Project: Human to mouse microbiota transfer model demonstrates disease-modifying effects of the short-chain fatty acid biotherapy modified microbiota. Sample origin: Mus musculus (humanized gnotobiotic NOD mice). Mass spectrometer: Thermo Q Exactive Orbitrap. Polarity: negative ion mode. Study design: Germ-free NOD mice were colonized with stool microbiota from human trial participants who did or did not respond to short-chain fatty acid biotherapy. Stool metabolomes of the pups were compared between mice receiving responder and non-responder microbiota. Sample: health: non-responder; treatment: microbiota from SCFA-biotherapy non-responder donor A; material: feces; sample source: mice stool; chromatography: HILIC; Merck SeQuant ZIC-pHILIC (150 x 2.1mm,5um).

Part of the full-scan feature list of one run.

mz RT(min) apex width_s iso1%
245.1142 5.71 2.8e5 11 -
265.1449 5.71 2.6e5 7 -
172.0980 5.71 2.3e5 10 -
199.0976 5.71 2.2e5 22 -
222.0884 5.72 2.9e5 42 -
267.0512 5.74 1.2e6 68 -
307.0724 5.74 8.8e5 26 -
243.0879 5.74 5.9e5 70 -
188.0928 5.74 4.2e5 61 -
396.1293 5.74 3.3e5 39 -
212.0563 5.74 3.0e5 56 -
363.1082 5.74 2.6e5 12 -
328.1024 5.74 2.6e5 8 -
368.1344 5.74 2.4e5 28 -
178.0511 5.74 2.4e5 12 -
258.0982 5.74 2.2e5 40 -
201.0768 5.75 5.9e5 46 -
192.0668 5.75 5.1e5 45 -
181.0507 5.75 5.0e5 60 -
288.1561 5.75 3.6e5 42 -
170.0822 5.75 3.4e5 43 -
767.4576 5.75 2.4e5 14 -
267.0993 5.75 2.3e5 29 -
310.0924 5.77 8.3e5 68 -
324.1083 5.77 5.7e5 68 -
286.0932 5.77 4.2e5 64 -
322.1289 5.77 3.8e5 17 -
247.0825 5.77 3.0e5 17 -
119.0501 5.77 2.7e5 15 -
284.0773 5.77 2.4e5 11 -
269.1150 5.77 2.4e5 8 -
351.2171 5.77 2.2e5 20 -
201.1244 5.78 1.4e6 56 -
279.0515 5.78 3.0e5 22 -
445.1135 5.78 2.5e5 13 -
283.0952 5.78 2.2e5 39 -
380.0998 5.80 3.0e5 15 -
314.0676 5.80 2.9e5 38 -
164.0353 5.80 2.8e5 50 -
390.1201 5.80 2.4e5 5 -
283.0629 5.80 2.3e5 22 -
191.0569 5.81 4.2e5 43 -
310.1289 5.81 3.0e5 16 -
168.0666 5.81 2.9e5 7 -
319.0743 5.81 2.8e5 7 -
184.0614 5.83 1.7e6 57 -
210.0771 5.83 1.1e6 59 -
206.0460 5.83 3.4e5 41 -
282.1107 5.83 2.5e5 8 -
330.0985 5.83 2.2e5 9 -
288.0868 5.85 2.5e5 14 -
344.1109 5.85 2.5e5 24 -
367.1520 5.85 2.2e5 10 -
307.0838 5.86 5.1e5 6 -
200.0564 5.86 2.7e5 45 -
613.3880 5.86 2.3e5 9 -
343.1031 5.88 1.0e6 51 -
405.0494 5.88 8.2e5 65 -
231.1348 5.88 8.2e5 58 -
319.0834 5.88 3.1e5 15 -
420.1298 5.88 3.0e5 24 -
153.0193 5.88 2.9e5 48 -
379.1237 5.88 2.8e5 24 -
219.1237 5.88 2.4e5 7 -
416.1907 5.89 4.8e5 65 -
116.9070 5.89 2.6e5 26 -
365.2332 5.89 2.4e5 32 -
186.1135 5.89 2.2e5 5 -
275.0772 5.91 2.6e5 15 -
338.0883 5.91 2.3e5 9 -
102.0641 5.92 4.2e5 52 -
233.0459 5.92 2.9e5 31 -
250.1083 5.94 3.0e5 35 -
292.1188 5.94 2.8e5 16 -
147.0663 5.94 2.6e5 40 -
243.1241 5.95 1.1e6 45 16
403.1721 5.95 2.6e5 39 -
301.1640 5.95 2.6e5 22 -
127.0764 5.95 2.6e5 23 -
269.0155 5.97 5.9e5 42 -
340.1036 5.97 2.8e5 37 -
289.0934 5.97 2.6e5 32 -
332.1139 5.97 2.3e5 20 -
166.0545 5.98 1.0e6 121 -
285.0976 6.00 5.5e5 77 -
269.0066 6.00 2.8e5 7 -
94.9805 6.01 1.7e6 92 -
269.0224 6.01 5.0e5 40 -
298.1287 6.01 2.4e5 5 -
413.1085 6.03 2.7e5 25 -
267.0300 6.04 4.4e5 46 -
258.1452 6.04 2.9e5 49 -
228.0598 6.04 2.7e5 31 -
279.1351 6.04 2.2e5 18 -
258.0856 6.06 9.1e5 47 -
144.0454 6.06 4.4e5 38 -
380.0996 6.06 2.4e5 12 -
182.0821 6.06 2.3e5 12 -
609.1451 6.07 2.4e5 19 -
284.0774 6.09 2.4e5 23 -
